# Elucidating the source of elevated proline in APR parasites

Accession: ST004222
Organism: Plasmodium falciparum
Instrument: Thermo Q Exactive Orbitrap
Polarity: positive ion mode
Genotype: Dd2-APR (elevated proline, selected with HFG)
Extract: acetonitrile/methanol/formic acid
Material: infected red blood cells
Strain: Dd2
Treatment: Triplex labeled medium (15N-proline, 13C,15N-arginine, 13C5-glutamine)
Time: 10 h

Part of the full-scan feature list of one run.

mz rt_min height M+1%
430.390 5.76 1.9e7 29
118.065 5.77 2.3e6 -
428.374 5.78 2.0e6 28
154.991 5.78 1.6e6 -
112.051 5.79 1.1e7 4
266.075 5.79 5.7e6 9
244.093 5.79 3.3e6 11
487.179 5.79 1.6e6 19
284.332 5.80 1.6e6 23
214.253 5.81 8.2e6 15
110.020 5.81 1.2e7 -
402.359 5.81 1.2e7 27
182.986 5.81 1.0e7 4
144.983 5.81 9.3e6 4
98.512 5.81 9.3e6 -
141.959 5.81 5.2e6 3
172.957 5.81 3.8e6 3
231.171 5.81 2.3e6 13
159.970 5.81 2.2e6 -
154.991 5.81 2.2e6 -
113.964 5.81 2.1e6 -
111.020 5.81 1.6e6 -
110.020 5.83 7.4e6 -
98.512 5.83 5.3e6 -
141.959 5.83 3.2e6 -
118.065 5.83 2.2e6 -
100.076 5.84 1.3e7 -
288.290 5.84 1.4e6 -
118.065 5.84 2.1e6 -
217.155 5.85 6.1e6 11
746.571 5.85 1.5e6 38
374.327 5.87 1.8e6 24
100.076 5.87 1.2e7 -
130.159 5.91 3.8e7 9
203.140 5.95 2.0e7 10
228.269 5.95 9.6e6 15
112.051 5.97 1.6e6 -
170.082 5.97 1.5e6 -
327.338 5.97 1.4e6 21
100.076 6.10 1.3e7 -
144.983 6.20 5.2e6 5
141.959 6.20 2.3e6 -
100.076 6.21 1.3e7 -
138.996 6.25 2.2e6 5
182.986 6.29 1.0e7 5
141.959 6.29 5.4e6 3
110.020 6.29 2.7e6 -
159.970 6.29 2.6e6 4
138.996 6.29 2.2e6 3
98.512 6.29 1.8e6 -
113.964 6.29 1.5e6 -
138.996 6.35 2.0e6 -
101.071 6.38 1.6e6 5
766.576 6.46 1.9e6 45
188.071 6.47 2.0e6 12
141.959 6.49 5.2e6 3
138.996 6.49 2.9e6 5
113.964 6.49 1.8e6 -
110.020 6.49 1.7e6 -
172.957 6.49 1.6e6 3
782.571 6.50 7.7e6 46
780.555 6.51 3.0e6 44
744.592 6.53 3.8e6 41
742.576 6.53 1.7e6 48
428.374 6.54 1.9e6 26
786.602 6.55 2.2e7 45
788.617 6.55 2.2e7 44
784.586 6.55 9.8e6 46
125.000 6.56 1.7e6 -
730.576 6.57 2.0e6 47
774.602 6.57 9.0e6 49
772.586 6.58 3.5e6 45
84.508 6.60 7.5e6 -
84.507 6.60 2.4e6 -
125.000 6.60 2.2e6 -
760.586 6.61 1.7e8 45
84.620 6.61 3.5e6 -
84.508 6.61 7.5e6 -
758.571 6.61 4.9e7 43
84.620 6.61 3.4e6 -
84.284 6.61 2.1e6 -
756.555 6.63 1.3e7 45
125.000 6.63 2.4e6 -
746.571 6.63 1.8e7 45
184.074 6.64 2.6e7 -
744.556 6.64 3.4e6 44
81.393 6.64 2.0e6 -
144.982 6.64 1.5e6 -
84.508 6.64 6.2e6 -
182.986 6.64 2.9e6 -
125.000 6.64 2.6e6 2
732.555 6.65 4.3e7 43
734.570 6.66 6.4e7 42
730.540 6.66 6.4e6 48
128.131 6.66 3.0e6 -
81.617 6.66 2.7e6 -
185.077 6.66 1.6e6 14
718.540 6.67 3.6e6 42
728.524 6.67 2.1e6 50
720.555 6.68 1.1e7 41
128.131 6.68 8.3e6 8
127.125 6.69 1.8e6 -
173.131 6.69 1.5e6 -
706.540 6.70 1.7e7 45
174.137 6.70 1.4e7 10
704.524 6.70 4.5e6 45
128.131 6.70 8.5e6 -
182.986 6.71 3.2e6 -
141.959 6.71 1.7e6 -
692.524 6.72 1.9e6 42
754.538 6.73 1.4e6 -
678.508 6.74 2.1e6 41
100.076 6.76 1.0e7 -
100.076 6.82 1.0e7 -
144.982 6.84 2.1e6 -
100.076 6.86 9.8e6 -
182.986 6.90 3.3e6 5
141.959 6.90 1.6e6 4
100.076 6.91 1.0e7 -
132.102 6.92 2.9e6 8
86.096 6.92 1.5e6 -
74.096 6.96 2.3e6 -
184.074 6.97 6.0e6 6
74.096 7.00 3.7e6 5
100.076 7.01 1.0e7 -
132.102 7.05 2.6e6 -
86.096 7.05 1.8e6 6
260.125 7.08 1.8e6 9
650.440 7.09 2.0e6 37
731.607 7.11 3.7e6 47
705.591 7.11 3.5e6 41
729.592 7.13 2.1e6 47
90.977 7.14 7.0e6 -
703.576 7.17 1.1e7 41
725.558 7.19 2.7e7 43
104.107 7.19 2.7e6 -
90.977 7.20 8.1e7 1
226.952 7.20 3.1e8 3
158.964 7.20 1.1e8 2
430.915 7.20 6.8e7 -
362.927 7.20 6.3e7 -
498.902 7.20 3.3e7 9
566.890 7.20 2.7e7 9
634.877 7.20 2.2e7 11
702.865 7.20 1.7e7 14
294.940 7.20 1.5e7 -
723.542 7.20 2.3e6 -
432.919 7.20 1.7e6 -
364.931 7.20 1.4e6 -
236.072 7.21 1.9e6 -
736.858 7.21 1.9e6 19
770.852 7.22 6.5e6 13
431.918 7.22 4.9e6 -
228.956 7.22 3.5e6 5
363.930 7.23 3.6e6 -
227.042 7.23 2.2e6 -
132.004 7.23 1.6e6 -
711.542 7.26 2.4e6 45
697.527 7.28 2.5e6 46
100.076 7.37 1.1e7 -
170.101 7.38 6.1e6 5
126.137 7.38 5.2e6 5
80.131 7.38 3.5e6 5
306.076 7.38 2.7e6 10
100.076 7.40 1.1e7 0
164.930 7.46 6.9e6 -
142.948 7.47 7.1e6 -
262.907 7.47 2.4e6 -
100.076 7.49 1.1e7 -
90.074 7.49 1.6e6 -
180.904 7.50 3.9e6 -
91.058 7.50 1.9e6 -
108.084 7.51 4.4e6 -
104.071 7.51 2.0e6 6
158.922 7.51 2.0e6 -
196.878 7.52 7.9e6 -
122.925 7.54 2.0e7 1
274.874 7.54 3.6e6 4
190.912 7.54 1.5e6 -
212.852 7.55 1.9e7 0
174.896 7.55 8.5e6 -
206.886 7.55 7.8e6 2
290.848 7.55 4.5e6 4
228.989 7.57 3.0e6 -
266.945 7.57 1.9e6 -
153.078 7.58 1.0e7 -
135.067 7.58 5.3e6 -
148.061 7.58 2.6e6 6
560.313 7.58 1.4e6 30
130.050 7.58 1.4e6 7
518.302 7.59 5.5e6 27
480.346 7.59 1.4e6 27
504.286 7.65 2.2e6 26
150.113 7.65 1.8e6 -
100.076 7.66 1.1e7 -
164.129 7.66 7.6e6 8
466.330 7.67 1.6e6 24
144.983 7.75 3.2e6 -
146.981 7.75 1.4e6 5
100.076 7.77 1.1e7 -
